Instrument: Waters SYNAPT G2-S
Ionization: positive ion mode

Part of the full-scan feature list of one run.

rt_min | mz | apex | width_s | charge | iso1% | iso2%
11.28 | 697.4517 | 2.3e3 | 69 | - | - | -
11.28 | 717.4693 | 1.9e3 | 29 | - | - | -
11.36 | 718.4760 | 2.7e3 | 32 | - | - | -
11.36 | 714.4521 | 2.6e3 | 41 | - | - | -
11.36 | 728.9742 | 2.6e3 | 49 | - | - | -
11.36 | 846.5550 | 2.4e3 | 29 | - | - | -
11.36 | 755.8745 | 2.3e3 | 25 | - | - | -
11.36 | 755.6707 | 2.1e3 | 25 | - | - | -
11.36 | 827.7362 | 1.9e3 | 25 | - | - | -
11.42 | 830.5431 | 2.7e3 | 37 | - | - | -
11.42 | 748.4899 | 2.7e3 | 29 | - | - | -
11.42 | 760.5023 | 2.7e3 | 42 | - | - | -
11.42 | 764.6764 | 2.5e3 | 32 | - | - | -
11.42 | 792.7127 | 2.4e3 | 49 | - | - | -
11.42 | 841.5459 | 2.2e3 | 34 | - | - | -
11.42 | 742.3046 | 2.2e3 | 34 | - | - | -
11.42 | 742.6792 | 2.1e3 | 25 | - | - | -
11.42 | 708.4585 | 2.0e3 | 70 | - | - | -
11.42 | 752.3095 | 2.0e3 | 41 | - | - | -
11.42 | 823.1215 | 1.9e3 | 32 | - | - | -
11.42 | 789.1186 | 1.9e3 | 37 | - | - | -
11.42 | 813.0320 | 1.6e3 | 32 | - | - | -
11.42 | 828.0437 | 1.5e3 | 29 | - | - | -
11.50 | 730.4615 | 2.7e3 | 70 | - | - | -
11.50 | 768.4882 | 2.5e3 | 20 | - | - | -
11.50 | 762.9044 | 2.4e3 | 25 | - | - | -
11.50 | 784.1121 | 2.4e3 | 42 | - | - | -
11.50 | 826.5341 | 2.4e3 | 41 | - | - | -
11.50 | 796.3005 | 2.3e3 | 34 | - | - | -
11.50 | 689.2641 | 2.2e3 | 17 | - | - | -
11.50 | 705.4568 | 2.2e3 | 24 | - | - | -
11.50 | 792.9060 | 2.1e3 | 25 | - | - | -
11.50 | 818.0234 | 2.0e3 | 25 | - | - | -
11.50 | 821.5378 | 1.9e3 | 49 | - | - | -
11.50 | 705.6458 | 1.8e3 | 29 | - | - | -
11.50 | 725.2688 | 1.6e3 | 29 | - | - | -
11.56 | 763.0963 | 2.3e3 | 53 | - | - | -
11.56 | 770.9095 | 2.1e3 | 25 | - | - | -
11.56 | 749.3129 | 1.7e3 | 25 | - | - | -
11.62 | 763.2971 | 2.6e3 | 45 | - | - | -
11.62 | 743.4893 | 2.4e3 | 41 | - | - | -
11.62 | 783.7026 | 2.1e3 | 37 | - | - | -
11.62 | 731.4749 | 2.1e3 | 57 | - | - | -
11.62 | 796.0082 | 2.0e3 | 20 | - | - | -
11.62 | 761.9908 | 1.9e3 | 37 | - | - | -
11.98 | 728.4823 | 2.5e3 | 42 | - | - | -
11.98 | 789.5053 | 2.3e3 | 32 | - | - | -
11.98 | 773.5117 | 2.3e3 | 45 | - | - | -
11.98 | 830.5639 | 2.3e3 | 32 | - | - | -
11.98 | 803.3337 | 2.0e3 | 37 | - | - | -
11.98 | 785.5181 | 1.9e3 | 45 | - | - | -
11.98 | 765.8956 | 1.9e3 | 32 | - | - | -
11.98 | 836.5486 | 1.5e3 | 41 | - | - | -
11.98 | 847.5359 | 1.3e3 | 32 | - | - | -
11.98 | 730.4861 | 1.2e3 | 37 | - | - | -
12.04 | 735.4846 | 2.3e3 | 45 | - | - | -
12.04 | 761.4891 | 2.1e3 | 29 | - | - | -
12.04 | 723.4565 | 2.0e3 | 20 | - | - | -
12.04 | 825.5230 | 1.8e3 | 25 | - | - | -
12.04 | 699.4479 | 1.6e3 | 24 | - | - | -
12.04 | 797.5193 | 1.6e3 | 45 | - | - | -
12.04 | 810.5446 | 1.4e3 | 29 | - | - | -
12.04 | 815.5150 | 1.3e3 | 32 | - | - | -
12.04 | 770.4841 | 1.3e3 | 33 | - | - | -
12.04 | 769.5144 | 1.2e3 | 15 | - | - | -
12.04 | 784.4927 | 1.1e3 | 62 | - | - | -
12.04 | 829.3530 | 8.4e2 | 32 | - | - | -
12.10 | 745.4778 | 2.0e3 | 20 | - | - | -
12.10 | 764.4788 | 2.0e3 | 45 | - | - | -
12.10 | 744.4701 | 1.9e3 | 33 | - | - | -
12.10 | 767.4972 | 1.7e3 | 45 | - | - | -
12.10 | 771.4901 | 1.7e3 | 70 | - | - | -
12.10 | 810.5322 | 1.6e3 | 45 | - | - | -
12.10 | 750.4792 | 1.6e3 | 37 | - | - | -
12.10 | 782.4828 | 1.3e3 | 37 | - | - | -
12.10 | 715.2924 | 1.2e3 | 29 | - | - | -
12.10 | 807.5364 | 1.1e3 | 29 | - | - | -
12.18 | 751.4859 | 2.2e3 | 49 | 1 | 74 | -
12.18 | 703.4614 | 2.0e3 | 25 | 1 | 63 | 99
12.18 | 795.3196 | 1.7e3 | 37 | - | - | -
12.18 | 777.9947 | 1.5e3 | 32 | - | - | -
12.18 | 756.3041 | 1.3e3 | 33 | - | - | -
12.18 | 715.1266 | 1.1e3 | 37 | 3 | 110 | -
12.18 | 741.1494 | 1.1e3 | 37 | - | - | -
12.18 | 382.3163 | 1.1e3 | 86 | - | - | -
12.24 | 735.4673 | 2.3e3 | 33 | - | - | -
12.24 | 742.5806 | 2.1e3 | 24 | - | - | -
12.24 | 818.5283 | 1.8e3 | 25 | - | - | -
12.24 | 755.4847 | 1.8e3 | 33 | - | - | -
12.24 | 800.5275 | 1.7e3 | 29 | - | - | -
12.24 | 724.4650 | 1.7e3 | 20 | - | - | -
12.24 | 808.5314 | 1.6e3 | 54 | - | - | -
12.24 | 743.4818 | 1.5e3 | 49 | - | - | -
12.24 | 781.4873 | 1.4e3 | 33 | - | - | -
12.24 | 807.1238 | 1.2e3 | 41 | - | - | -
12.32 | 742.4738 | 1.6e3 | 17 | - | - | -
12.32 | 827.5273 | 1.6e3 | 29 | - | - | -
12.32 | 814.5386 | 1.6e3 | 37 | - | - | -
12.32 | 711.4474 | 1.3e3 | 44 | - | - | -
12.32 | 813.6099 | 1.3e3 | 45 | - | - | -
